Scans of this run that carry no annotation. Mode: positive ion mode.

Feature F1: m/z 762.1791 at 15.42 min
<pre>
623.0891 (6)
639.1018 (6)
655.0641 (43)
711.1680 (13)
727.0850 (20)
744.2290 (24)
745.2048 (100)
</pre>

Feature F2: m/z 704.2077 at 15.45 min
<pre>
223.0634 (33)
225.0442 (9)
266.9986 (18)
281.0508 (33)
285.0093 (20)
299.0612 (16)
341.0174 (31)
355.0697 (100)
359.0281 (14)
429.0881 (7)
</pre>

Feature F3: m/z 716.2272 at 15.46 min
<pre>
149.0445 (13)
223.0640 (17)
237.0790 (63)
266.9983 (15)
281.0507 (28)
285.0096 (19)
341.0172 (52)
355.0699 (100)
359.0280 (21)
429.0889 (14)
</pre>

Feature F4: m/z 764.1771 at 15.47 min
<pre>
147.0652 (15)
149.0448 (28)
221.0845 (11)
281.0496 (6)
402.9810 (7)
460.9480 (8)
462.9489 (20)
534.9702 (19)
535.9698 (27)
536.9677 (100)
</pre>

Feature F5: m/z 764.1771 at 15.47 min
<pre>
625.1253 (4)
641.1732 (5)
656.1819 (7)
657.0493 (32)
713.0580 (14)
729.0521 (18)
746.2338 (22)
747.1060 (100)
</pre>

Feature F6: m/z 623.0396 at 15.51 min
<pre>
147.0655 (13)
149.0446 (24)
221.0840 (4)
281.0500 (3)
400.9831 (10)
460.9507 (6)
534.9694 (100)
</pre>

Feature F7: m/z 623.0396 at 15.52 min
<pre>
400.9894 (12)
460.9018 (9)
534.9608 (100)
563.2069 (12)
565.2297 (5)
566.2890 (5)
567.2615 (12)
605.3834 (5)
</pre>

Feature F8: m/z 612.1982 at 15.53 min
<pre>
281.1545 (8)
355.0626 (19)
371.0861 (100)
445.1502 (15)
503.1198 (18)
527.0506 (4)
556.3407 (5)
563.2134 (4)
594.8032 (12)
595.4572 (5)
</pre>

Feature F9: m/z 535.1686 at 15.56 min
<pre>
222.1299 (3)
474.9108 (4)
477.2427 (5)
503.0651 (3)
517.0933 (100)
518.1397 (25)
527.9291 (4)
</pre>

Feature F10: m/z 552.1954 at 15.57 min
<pre>
433.6899 (26)
440.2169 (16)
467.3179 (17)
470.2859 (28)
495.2802 (22)
496.2383 (67)
517.1409 (20)
518.9639 (9)
534.4313 (22)
535.1633 (100)
</pre>

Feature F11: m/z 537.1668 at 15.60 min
<pre>
239.1782 (4)
281.3398 (8)
294.3464 (4)
476.9829 (13)
478.4163 (3)
479.3763 (7)
505.3496 (5)
518.0883 (8)
519.0831 (100)
520.0904 (18)
</pre>

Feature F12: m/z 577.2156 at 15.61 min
<pre>
147.0654 (31)
149.0448 (50)
207.0329 (14)
221.0842 (100)
225.0418 (30)
239.0942 (15)
281.0504 (19)
341.0168 (44)
355.0697 (27)
359.0280 (19)
</pre>

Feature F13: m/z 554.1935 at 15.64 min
<pre>
126.0518 (26)
128.9137 (22)
248.7318 (20)
253.7629 (23)
270.9543 (28)
310.7364 (26)
361.0292 (23)
394.2440 (23)
469.3248 (100)
522.4914 (26)
</pre>

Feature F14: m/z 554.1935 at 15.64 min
<pre>
411.1136 (5)
469.3220 (100)
494.0078 (8)
494.8076 (5)
495.6989 (4)
496.6591 (6)
518.1930 (6)
518.9985 (6)
536.6204 (29)
537.4510 (19)
</pre>

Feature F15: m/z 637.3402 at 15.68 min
<pre>
297.1386 (4)
311.1747 (5)
337.2252 (4)
353.2041 (7)
367.2225 (12)
375.0910 (41)
385.2144 (4)
417.1742 (4)
431.1777 (100)
581.2855 (11)
</pre>

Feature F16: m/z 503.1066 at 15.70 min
<pre>
147.0656 (41)
149.0448 (90)
221.0844 (26)
281.0510 (100)
299.0616 (48)
326.9659 (39)
341.0177 (26)
344.9765 (37)
359.0283 (13)
415.0367 (51)
</pre>

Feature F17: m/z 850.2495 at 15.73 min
<pre>
149.0445 (10)
223.0634 (17)
266.9988 (23)
281.0511 (36)
285.0097 (24)
299.0617 (14)
341.0175 (47)
355.0699 (100)
359.0286 (22)
429.0886 (11)
</pre>

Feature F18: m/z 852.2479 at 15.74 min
<pre>
355.0616 (22)
356.1833 (12)
357.0309 (17)
371.0970 (8)
445.0605 (8)
447.1683 (9)
505.1721 (9)
579.1839 (8)
815.6873 (9)
817.0930 (100)
</pre>

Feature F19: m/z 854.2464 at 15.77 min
<pre>
355.0950 (14)
356.1076 (12)
357.0794 (25)
358.0969 (10)
358.9949 (8)
373.1320 (8)
431.1301 (8)
447.1546 (9)
817.9776 (12)
819.1362 (100)
</pre>

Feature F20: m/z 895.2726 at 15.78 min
<pre>
449.1841 (100)
450.0308 (58)
450.9755 (57)
524.1578 (22)
543.2515 (57)
607.3730 (22)
608.5172 (35)
616.0383 (33)
837.6509 (21)
876.9724 (37)
</pre>

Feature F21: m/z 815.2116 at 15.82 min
<pre>
281.1500 (67)
355.1008 (100)
429.2018 (31)
503.1938 (45)
577.0980 (12)
697.7165 (22)
712.3194 (14)
738.1991 (28)
757.6069 (18)
796.9442 (24)
</pre>

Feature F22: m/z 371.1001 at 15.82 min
<pre>
149.0447 (9)
266.9988 (88)
268.9781 (4)
281.0509 (14)
285.0095 (100)
299.0619 (6)
339.0387 (4)
355.0700 (55)
</pre>

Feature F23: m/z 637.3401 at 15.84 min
<pre>
297.0576 (4)
311.1072 (4)
337.1931 (4)
353.1625 (9)
367.1862 (11)
375.0613 (41)
385.2509 (4)
417.1897 (3)
431.1211 (100)
581.2510 (6)
</pre>

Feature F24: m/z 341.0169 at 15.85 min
<pre>
325.0165 (100)
325.9732 (22)
327.1019 (5)
</pre>

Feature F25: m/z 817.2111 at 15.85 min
<pre>
309.3405 (12)
341.0579 (15)
356.2285 (12)
357.1799 (75)
469.3929 (22)
595.0353 (14)
697.6495 (100)
701.4894 (16)
728.9777 (41)
799.6202 (12)
</pre>

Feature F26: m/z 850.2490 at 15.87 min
<pre>
223.0633 (13)
266.9995 (14)
281.0505 (34)
285.0096 (19)
299.0608 (9)
341.0169 (47)
355.0694 (100)
359.0280 (22)
371.1005 (8)
429.0872 (11)
</pre>

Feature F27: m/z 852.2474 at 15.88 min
<pre>
355.0367 (28)
355.9999 (15)
357.0689 (25)
371.1627 (12)
431.1208 (11)
445.1824 (12)
505.0989 (12)
579.0048 (12)
816.2893 (30)
817.1573 (100)
</pre>

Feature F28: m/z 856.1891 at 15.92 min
<pre>
357.0714 (12)
358.1837 (8)
359.1597 (14)
820.3499 (17)
821.2101 (100)
</pre>

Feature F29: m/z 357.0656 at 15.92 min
<pre>
266.9581 (36)
267.9434 (61)
268.9757 (100)
269.8656 (5)
271.0381 (5)
285.0699 (5)
285.9860 (12)
286.9545 (25)
339.1944 (4)
341.0971 (8)
</pre>

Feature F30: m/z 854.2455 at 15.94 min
<pre>
355.1041 (14)
356.0797 (13)
357.1552 (31)
358.0728 (15)
373.1495 (9)
447.0955 (12)
505.2057 (10)
581.1934 (8)
818.5786 (31)
819.2342 (100)
</pre>

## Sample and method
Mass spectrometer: LTQ Velos ETD
Sample: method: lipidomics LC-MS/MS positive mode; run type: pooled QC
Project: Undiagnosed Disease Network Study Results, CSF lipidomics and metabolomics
